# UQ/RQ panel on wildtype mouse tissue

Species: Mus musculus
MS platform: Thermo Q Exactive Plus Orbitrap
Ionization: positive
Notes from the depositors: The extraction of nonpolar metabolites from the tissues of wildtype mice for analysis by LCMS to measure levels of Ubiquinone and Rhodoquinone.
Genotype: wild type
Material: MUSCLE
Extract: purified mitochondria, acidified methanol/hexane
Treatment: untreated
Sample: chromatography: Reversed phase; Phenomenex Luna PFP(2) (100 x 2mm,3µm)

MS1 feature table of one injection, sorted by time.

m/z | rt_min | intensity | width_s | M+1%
887.745 | 4.99 | 2.5e4 | 5 | -
842.701 | 4.99 | 2.4e4 | 3 | -
879.774 | 4.99 | 2.4e4 | 5 | -
731.610 | 4.99 | 2.3e4 | 4 | -
693.662 | 4.99 | 2.2e4 | 12 | -
767.381 | 4.99 | 2.2e4 | 3 | -
629.505 | 4.99 | 2.1e4 | 7 | -
676.626 | 4.99 | 2.0e4 | 3 | -
683.616 | 4.99 | 2.0e4 | 5 | -
879.600 | 4.99 | 2.0e4 | 7 | -
821.727 | 4.99 | 1.6e4 | 7 | -
861.492 | 4.99 | 1.3e4 | 7 | -
873.737 | 4.99 | 1.3e4 | 3 | -
684.521 | 4.99 | 1.2e4 | 5 | -
896.723 | 5.00 | 4.9e4 | 6 | -
894.707 | 5.00 | 4.5e4 | 7 | -
706.676 | 5.00 | 4.1e4 | 12 | -
938.799 | 5.00 | 4.0e4 | 4 | -
609.978 | 5.00 | 3.7e4 | 3 | -
898.755 | 5.00 | 3.4e4 | 41 | -
610.391 | 5.00 | 3.1e4 | 4 | -
780.711 | 5.00 | 2.8e4 | 12 | -
858.696 | 5.00 | 2.8e4 | 5 | -
750.686 | 5.00 | 2.5e4 | 9 | 60
752.661 | 5.00 | 2.5e4 | 6 | -
876.786 | 5.00 | 2.5e4 | 8 | -
685.623 | 5.00 | 2.4e4 | 15 | -
889.667 | 5.00 | 2.3e4 | 7 | -
704.635 | 5.00 | 2.2e4 | 9 | -
955.759 | 5.00 | 2.1e4 | 7 | -
808.710 | 5.00 | 2.0e4 | 4 | -
669.615 | 5.00 | 1.8e4 | 11 | -
866.699 | 5.00 | 1.8e4 | 2 | -
974.727 | 5.00 | 1.8e4 | 10 | -
691.643 | 5.00 | 1.7e4 | 12 | -
890.781 | 5.00 | 1.6e4 | 6 | -
846.739 | 5.00 | 1.5e4 | 10 | -
749.689 | 5.00 | 1.2e4 | 8 | -
682.634 | 5.00 | 1.2e4 | 7 | -
922.740 | 5.01 | 4.3e4 | 25 | -
825.667 | 5.01 | 3.9e4 | 4 | -
764.711 | 5.01 | 3.7e4 | 6 | -
754.646 | 5.01 | 3.0e4 | 10 | -
877.757 | 5.01 | 2.5e4 | 4 | -
677.483 | 5.01 | 2.2e4 | 15 | -
826.155 | 5.01 | 2.2e4 | 5 | -
781.689 | 5.01 | 2.0e4 | 15 | -
605.410 | 5.01 | 1.8e4 | 20 | -
790.724 | 5.01 | 1.8e4 | 3 | -
874.776 | 5.01 | 1.3e4 | 4 | -
621.545 | 5.02 | 4.8e4 | 5 | 36
755.655 | 5.02 | 2.9e4 | 7 | -
782.694 | 5.02 | 2.6e4 | 12 | -
834.751 | 5.02 | 2.6e4 | 5 | -
661.498 | 5.02 | 2.2e4 | 23 | -
739.673 | 5.02 | 2.0e4 | 4 | -
802.686 | 5.02 | 1.6e4 | 2 | -
990.740 | 5.02 | 1.5e4 | 3 | -
763.710 | 5.02 | 1.3e4 | 4 | -
717.653 | 5.02 | 1.3e4 | 4 | -
788.892 | 5.02 | 1.3e4 | 49 | -
749.556 | 5.03 | 4.5e4 | 4 | -
904.768 | 5.03 | 4.1e4 | 7 | -
788.591 | 5.03 | 3.7e4 | 10 | -
843.698 | 5.03 | 3.7e4 | 15 | -
799.651 | 5.03 | 3.5e4 | 4 | -
842.691 | 5.03 | 3.3e4 | 12 | -
822.735 | 5.03 | 3.1e4 | 6 | -
658.504 | 5.03 | 2.9e4 | 30 | -
856.705 | 5.03 | 2.7e4 | 14 | -
647.566 | 5.03 | 2.7e4 | 6 | -
618.608 | 5.03 | 2.1e4 | 4 | -
732.479 | 5.03 | 2.1e4 | 4 | -
703.528 | 5.03 | 1.8e4 | 9 | -
931.745 | 5.03 | 1.8e4 | 4 | -
835.586 | 5.03 | 1.7e4 | 19 | -
680.668 | 5.03 | 1.7e4 | 4 | -
757.462 | 5.03 | 1.2e4 | 12 | -
820.719 | 5.04 | 3.8e4 | 6 | 76
828.661 | 5.04 | 3.8e4 | 4 | 81
912.742 | 5.04 | 3.6e4 | 4 | -
687.434 | 5.04 | 2.6e4 | 18 | -
938.776 | 5.04 | 2.4e4 | 4 | -
760.562 | 5.04 | 2.3e4 | 8 | -
767.531 | 5.04 | 1.7e4 | 22 | -
985.271 | 5.04 | 1.5e4 | 7 | -
841.677 | 5.05 | 4.4e4 | 4 | -
746.587 | 5.05 | 4.1e4 | 5 | -
672.527 | 5.05 | 4.0e4 | 284 | -
815.645 | 5.05 | 3.8e4 | 5 | -
621.436 | 5.05 | 3.7e4 | 17 | -
811.704 | 5.05 | 3.5e4 | 12 | -
836.723 | 5.05 | 3.3e4 | 16 | -
858.675 | 5.05 | 3.2e4 | 5 | -
834.223 | 5.05 | 3.2e4 | 4 | 71
916.694 | 5.05 | 3.2e4 | 4 | -
756.650 | 5.05 | 3.0e4 | 7 | -
930.780 | 5.05 | 2.9e4 | 3 | -
734.708 | 5.05 | 2.8e4 | 7 | -
906.779 | 5.05 | 2.2e4 | 6 | -
855.177 | 5.05 | 2.0e4 | 6 | -
748.693 | 5.05 | 2.0e4 | 14 | -
859.695 | 5.05 | 1.9e4 | 4 | -
717.549 | 5.05 | 1.8e4 | 14 | -
774.591 | 5.05 | 1.7e4 | 4 | -
796.533 | 5.05 | 1.7e4 | 4 | -
629.497 | 5.05 | 1.5e4 | 6 | -
833.583 | 5.06 | 3.4e4 | 12 | -
732.679 | 5.06 | 3.3e4 | 6 | 48
855.689 | 5.06 | 2.6e4 | 4 | -
854.694 | 5.06 | 2.6e4 | 4 | -
654.626 | 5.06 | 2.3e4 | 10 | -
817.643 | 5.06 | 2.2e4 | 4 | -
834.600 | 5.06 | 1.8e4 | 7 | -
873.727 | 5.06 | 1.3e4 | 11 | -
884.713 | 5.07 | 4.5e4 | 27 | -
942.735 | 5.07 | 4.0e4 | 17 | -
870.713 | 5.07 | 3.6e4 | 20 | -
757.648 | 5.07 | 2.8e4 | 4 | -
633.614 | 5.07 | 2.8e4 | 12 | -
844.710 | 5.07 | 2.2e4 | 4 | 71
861.624 | 5.07 | 1.9e4 | 7 | -
932.802 | 5.07 | 1.7e4 | 4 | -
683.512 | 5.07 | 1.3e4 | 5 | -
866.743 | 5.07 | 1.2e4 | 4 | -
812.691 | 5.08 | 3.3e4 | 12 | -
814.687 | 5.08 | 2.4e4 | 4 | -
994.746 | 5.08 | 2.2e4 | 6 | -
707.667 | 5.08 | 1.4e4 | 7 | -
807.724 | 5.08 | 1.3e4 | 9 | -
667.522 | 5.09 | 4.9e4 | 8 | 46
775.590 | 5.09 | 4.4e4 | 7 | -
632.642 | 5.09 | 4.3e4 | 11 | -
968.740 | 5.09 | 4.3e4 | 9 | 81
973.698 | 5.09 | 3.3e4 | 4 | -
868.711 | 5.09 | 3.1e4 | 11 | -
915.720 | 5.09 | 2.5e4 | 3 | -
852.738 | 5.09 | 2.4e4 | 4 | -
940.761 | 5.09 | 2.2e4 | 9 | -
760.586 | 5.09 | 2.2e4 | 9 | -
777.581 | 5.09 | 1.9e4 | 17 | -
619.423 | 5.09 | 1.7e4 | 11 | -
619.601 | 5.09 | 1.4e4 | 3 | -
735.535 | 5.09 | 1.3e4 | 9 | -
715.601 | 5.10 | 2.7e4 | 6 | -
884.198 | 5.10 | 2.6e4 | 4 | -
680.649 | 5.10 | 2.5e4 | 4 | -
657.593 | 5.10 | 2.4e4 | 10 | -
776.577 | 5.10 | 2.2e4 | 16 | -
724.667 | 5.10 | 2.2e4 | 5 | -
627.575 | 5.10 | 1.8e4 | 7 | -
711.639 | 5.10 | 1.7e4 | 6 | -
660.608 | 5.10 | 1.5e4 | 17 | -
882.740 | 5.10 | 1.2e4 | 5 | -
653.637 | 5.11 | 4.9e4 | 15 | -
921.722 | 5.11 | 3.5e4 | 6 | -
772.648 | 5.11 | 3.4e4 | 4 | 54
786.657 | 5.11 | 2.7e4 | 7 | -
757.682 | 5.11 | 2.7e4 | 9 | -
683.625 | 5.11 | 2.4e4 | 10 | -
933.681 | 5.11 | 2.3e4 | 14 | -
720.542 | 5.11 | 2.2e4 | 4 | -
748.549 | 5.11 | 2.1e4 | 14 | -
704.649 | 5.11 | 1.6e4 | 12 | -
850.747 | 5.11 | 1.6e4 | 9 | -
790.592 | 5.11 | 1.5e4 | 14 | -
801.624 | 5.11 | 1.4e4 | 4 | -
735.694 | 5.11 | 1.4e4 | 9 | -
862.772 | 5.12 | 2.9e4 | 5 | -
785.645 | 5.12 | 2.8e4 | 6 | -
713.595 | 5.12 | 2.4e4 | 5 | -
886.723 | 5.12 | 2.3e4 | 3 | -
787.650 | 5.12 | 2.1e4 | 5 | -
682.621 | 5.12 | 1.9e4 | 6 | -
752.699 | 5.12 | 1.9e4 | 6 | -
913.218 | 5.12 | 1.8e4 | 5 | -
717.560 | 5.12 | 1.5e4 | 10 | -
774.588 | 5.12 | 1.4e4 | 10 | -
916.707 | 5.13 | 3.4e4 | 6 | -
757.663 | 5.13 | 2.7e4 | 5 | -
656.633 | 5.13 | 1.6e4 | 4 | -
709.632 | 5.13 | 1.3e4 | 2 | -
722.669 | 5.14 | 2.9e4 | 13 | -
606.623 | 5.14 | 2.8e4 | 4 | -
780.687 | 5.14 | 2.7e4 | 3 | -
754.662 | 5.14 | 2.5e4 | 6 | -
714.591 | 5.14 | 1.9e4 | 3 | -
864.766 | 5.14 | 1.8e4 | 11 | -
635.564 | 5.14 | 1.6e4 | 2 | -
602.577 | 5.14 | 1.5e4 | 11 | -
758.677 | 5.14 | 1.5e4 | 12 | -
725.667 | 5.14 | 1.3e4 | 6 | -
776.705 | 5.14 | 1.3e4 | 5 | -
688.644 | 5.15 | 3.9e4 | 6 | -
902.694 | 5.15 | 1.8e4 | 4 | -
601.584 | 5.15 | 1.6e4 | 6 | -
900.756 | 5.15 | 1.5e4 | 4 | -
766.530 | 5.16 | 4.3e4 | 60 | -
949.946 | 5.16 | 4.1e4 | 2 | -
728.572 | 5.16 | 2.5e4 | 4 | -
942.241 | 5.16 | 1.9e4 | 6 | -
859.711 | 5.16 | 1.6e4 | 10 | -
909.690 | 5.17 | 4.2e4 | 17 | -
941.736 | 5.17 | 4.1e4 | 17 | -
862.764 | 5.17 | 4.1e4 | 15 | -
920.717 | 5.17 | 3.4e4 | 8 | -
935.692 | 5.17 | 3.0e4 | 10 | -
644.600 | 5.17 | 2.1e4 | 6 | -
798.700 | 5.17 | 2.1e4 | 6 | -
835.728 | 5.17 | 1.8e4 | 6 | -
776.458 | 5.17 | 1.5e4 | 4 | 59
749.702 | 5.17 | 1.4e4 | 15 | -
765.534 | 5.17 | 1.3e4 | 6 | -
629.591 | 5.17 | 1.3e4 | 12 | -
853.740 | 5.18 | 4.1e4 | 7 | 67
668.622 | 5.18 | 4.1e4 | 35 | -
914.779 | 5.18 | 3.7e4 | 9 | -
706.668 | 5.18 | 3.0e4 | 7 | -
643.612 | 5.18 | 2.7e4 | 5 | -
750.718 | 5.18 | 2.5e4 | 6 | -
743.639 | 5.18 | 2.1e4 | 9 | -
778.706 | 5.18 | 2.1e4 | 4 | -
687.561 | 5.18 | 2.1e4 | 9 | -
746.703 | 5.18 | 2.0e4 | 6 | -
809.717 | 5.18 | 1.9e4 | 7 | -
863.757 | 5.18 | 1.7e4 | 14 | -
690.646 | 5.18 | 1.7e4 | 10 | -
804.733 | 5.18 | 1.5e4 | 22 | 65
677.657 | 5.18 | 1.3e4 | 12 | -
666.641 | 5.19 | 2.4e4 | 7 | -
879.765 | 5.19 | 2.3e4 | 9 | -
716.550 | 5.19 | 2.2e4 | 14 | -
889.767 | 5.19 | 2.0e4 | 6 | -
711.649 | 5.19 | 1.7e4 | 3 | -
723.668 | 5.19 | 1.5e4 | 14 | -
984.276 | 5.20 | 4.4e4 | 34 | -
825.661 | 5.20 | 3.9e4 | 4 | -
824.650 | 5.20 | 3.4e4 | 3 | -
659.613 | 5.20 | 2.1e4 | 28 | -
601.467 | 5.20 | 1.7e4 | 15 | -
908.238 | 5.20 | 1.3e4 | 4 | -
747.691 | 5.20 | 1.3e4 | 9 | -
834.727 | 5.21 | 3.5e4 | 6 | -
860.745 | 5.21 | 3.5e4 | 9 | 54
865.686 | 5.21 | 3.2e4 | 6 | -
813.692 | 5.21 | 2.6e4 | 6 | -
754.644 | 5.21 | 2.3e4 | 4 | -
820.734 | 5.21 | 2.3e4 | 6 | -
947.730 | 5.21 | 2.1e4 | 4 | -
714.653 | 5.21 | 1.8e4 | 3 | -
673.642 | 5.21 | 1.4e4 | 6 | -
799.647 | 5.22 | 3.9e4 | 7 | -
710.510 | 5.22 | 3.8e4 | 4 | -
891.694 | 5.22 | 3.5e4 | 7 | -
938.761 | 5.22 | 3.3e4 | 10 | -
834.736 | 5.22 | 3.0e4 | 9 | -
892.686 | 5.22 | 2.9e4 | 7 | -
925.765 | 5.22 | 2.4e4 | 6 | -
783.689 | 5.22 | 2.4e4 | 7 | -
676.668 | 5.22 | 2.3e4 | 8 | -
931.710 | 5.22 | 1.9e4 | 4 | -
968.758 | 5.22 | 1.6e4 | 4 | -
752.705 | 5.22 | 1.6e4 | 10 | -
971.259 | 5.22 | 1.6e4 | 5 | -
701.604 | 5.22 | 1.3e4 | 7 | -
794.707 | 5.23 | 3.9e4 | 6 | 69
950.694 | 5.23 | 2.7e4 | 9 | -
738.669 | 5.23 | 2.4e4 | 20 | -
780.710 | 5.23 | 2.2e4 | 8 | -
850.767 | 5.23 | 2.2e4 | 15 | -
796.524 | 5.23 | 2.1e4 | 12 | -
760.564 | 5.23 | 2.0e4 | 10 | -
969.750 | 5.23 | 1.9e4 | 5 | -
801.683 | 5.23 | 1.9e4 | 6 | -
957.759 | 5.23 | 1.6e4 | 7 | -
999.785 | 5.23 | 1.3e4 | 6 | -
689.642 | 5.23 | 1.3e4 | 9 | -
696.658 | 5.24 | 3.6e4 | 36 | -
916.736 | 5.24 | 3.4e4 | 4 | -
976.714 | 5.24 | 2.7e4 | 6 | -
996.778 | 5.24 | 2.6e4 | 9 | 68
778.736 | 5.24 | 2.3e4 | 11 | -
879.777 | 5.24 | 2.1e4 | 4 | -
718.675 | 5.24 | 1.9e4 | 9 | -
833.600 | 5.24 | 1.9e4 | 18 | -
781.702 | 5.24 | 1.9e4 | 7 | -
735.701 | 5.24 | 1.7e4 | 16 | -
612.507 | 5.24 | 1.6e4 | 34 | -
861.736 | 5.24 | 1.6e4 | 10 | -
954.770 | 5.24 | 1.3e4 | 15 | -
885.711 | 5.25 | 4.8e4 | 47 | -
773.628 | 5.25 | 4.7e4 | 7 | -
768.675 | 5.25 | 4.5e4 | 9 | -
937.747 | 5.25 | 4.3e4 | 15 | -
769.682 | 5.25 | 3.8e4 | 10 | -
880.771 | 5.25 | 3.4e4 | 14 | -
822.744 | 5.25 | 2.5e4 | 23 | -
757.677 | 5.25 | 2.5e4 | 13 | -
924.747 | 5.25 | 2.5e4 | 6 | -
927.730 | 5.25 | 2.4e4 | 10 | -
789.599 | 5.25 | 2.1e4 | 7 | -
702.653 | 5.25 | 1.9e4 | 2 | -
953.727 | 5.25 | 1.7e4 | 10 | -
809.710 | 5.25 | 1.4e4 | 7 | -
956.759 | 5.25 | 1.4e4 | 18 | -
943.745 | 5.26 | 4.0e4 | 7 | -
813.709 | 5.26 | 3.9e4 | 6 | -
731.488 | 5.26 | 3.4e4 | 11 | -
932.806 | 5.26 | 2.8e4 | 10 | 54
766.692 | 5.26 | 2.3e4 | 14 | -
774.609 | 5.26 | 2.2e4 | 4 | -
706.682 | 5.26 | 2.1e4 | 13 | -
900.768 | 5.26 | 2.0e4 | 14 | -
936.714 | 5.26 | 1.7e4 | 3 | -
837.736 | 5.26 | 1.5e4 | 15 | -
617.470 | 5.26 | 1.5e4 | 8 | -
644.615 | 5.27 | 5.0e4 | 6 | 45
975.718 | 5.27 | 4.4e4 | 7 | -
812.708 | 5.27 | 4.1e4 | 8 | -
786.691 | 5.27 | 3.8e4 | 6 | -
713.647 | 5.27 | 3.7e4 | 14 | -
924.763 | 5.27 | 2.9e4 | 24 | -
611.621 | 5.27 | 2.7e4 | 7 | -
881.752 | 5.27 | 2.4e4 | 7 | -
947.725 | 5.27 | 2.4e4 | 9 | 64
940.771 | 5.27 | 2.0e4 | 3 | -
977.726 | 5.27 | 1.8e4 | 3 | -
854.575 | 5.27 | 1.4e4 | 4 | -
741.645 | 5.27 | 1.4e4 | 4 | -
849.770 | 5.27 | 1.3e4 | 5 | 143
721.488 | 5.27 | 1.3e4 | 7 | -
949.694 | 5.28 | 4.6e4 | 9 | -
618.621 | 5.28 | 4.6e4 | 8 | 58
946.742 | 5.28 | 3.7e4 | 13 | -
920.725 | 5.28 | 3.4e4 | 5 | -
848.275 | 5.28 | 3.1e4 | 4 | 69
769.675 | 5.28 | 3.0e4 | 6 | -
939.733 | 5.28 | 2.7e4 | 6 | -
817.654 | 5.28 | 2.6e4 | 4 | -
699.626 | 5.28 | 2.6e4 | 9 | -
965.672 | 5.28 | 2.5e4 | 6 | -
661.492 | 5.28 | 2.2e4 | 8 | -
732.542 | 5.28 | 2.2e4 | 6 | 71
704.411 | 5.28 | 2.1e4 | 22 | -
702.663 | 5.28 | 2.1e4 | 4 | -
624.624 | 5.28 | 2.1e4 | 9 | -
901.694 | 5.28 | 2.1e4 | 9 | -
915.764 | 5.28 | 1.9e4 | 5 | -
662.637 | 5.28 | 1.3e4 | 20 | -
656.615 | 5.29 | 4.4e4 | 6 | 46
683.552 | 5.29 | 3.3e4 | 6 | 67
866.708 | 5.29 | 2.7e4 | 11 | -
695.553 | 5.29 | 2.6e4 | 5 | -
691.661 | 5.29 | 2.0e4 | 10 | -
770.661 | 5.29 | 1.9e4 | 7 | -
729.625 | 5.29 | 1.9e4 | 3 | -
669.629 | 5.29 | 1.6e4 | 6 | -
667.682 | 5.29 | 1.5e4 | 4 | -
749.534 | 5.29 | 1.4e4 | 5 | -
693.468 | 5.29 | 1.4e4 | 17 | -
938.292 | 5.30 | 2.8e4 | 3 | 68
874.788 | 5.30 | 2.6e4 | 10 | -
600.577 | 5.30 | 2.2e4 | 4 | -
724.674 | 5.30 | 1.7e4 | 10 | -
744.569 | 5.30 | 1.5e4 | 7 | -
605.523 | 5.30 | 1.5e4 | 6 | -
779.717 | 5.30 | 1.2e4 | 8 | -
827.704 | 5.31 | 2.7e4 | 5 | -
853.740 | 5.31 | 2.5e4 | 6 | -
783.700 | 5.31 | 2.5e4 | 8 | -
985.278 | 5.31 | 2.2e4 | 20 | -
725.658 | 5.31 | 2.0e4 | 9 | -
814.683 | 5.32 | 4.1e4 | 9 | 63
720.692 | 5.32 | 3.6e4 | 11 | 50
660.493 | 5.32 | 2.6e4 | 287 | -
692.678 | 5.32 | 1.8e4 | 6 | -
601.475 | 5.32 | 1.8e4 | 14 | -
629.499 | 5.32 | 1.7e4 | 30 | -
994.780 | 5.32 | 1.7e4 | 10 | -
711.648 | 5.32 | 1.6e4 | 4 | -
807.742 | 5.32 | 1.3e4 | 9 | -
750.710 | 5.33 | 3.3e4 | 15 | 39
755.676 | 5.33 | 3.0e4 | 23 | -
642.508 | 5.33 | 3.0e4 | 28 | -
844.718 | 5.33 | 2.8e4 | 9 | -
968.776 | 5.33 | 2.5e4 | 7 | -
865.772 | 5.33 | 2.4e4 | 9 | -
859.690 | 5.33 | 1.9e4 | 6 | -
746.559 | 5.33 | 1.7e4 | 38 | -
682.656 | 5.33 | 1.4e4 | 6 | -
705.668 | 5.33 | 1.3e4 | 10 | -
716.552 | 5.34 | 3.2e4 | 108 | -
798.689 | 5.34 | 3.2e4 | 7 | -
750.727 | 5.34 | 3.2e4 | 15 | -
748.710 | 5.34 | 2.9e4 | 28 | 57
881.781 | 5.34 | 2.6e4 | 12 | 77
839.743 | 5.34 | 2.1e4 | 7 | -
760.576 | 5.34 | 2.1e4 | 40 | -
774.579 | 5.34 | 2.1e4 | 4 | -
790.729 | 5.34 | 1.9e4 | 9 | -
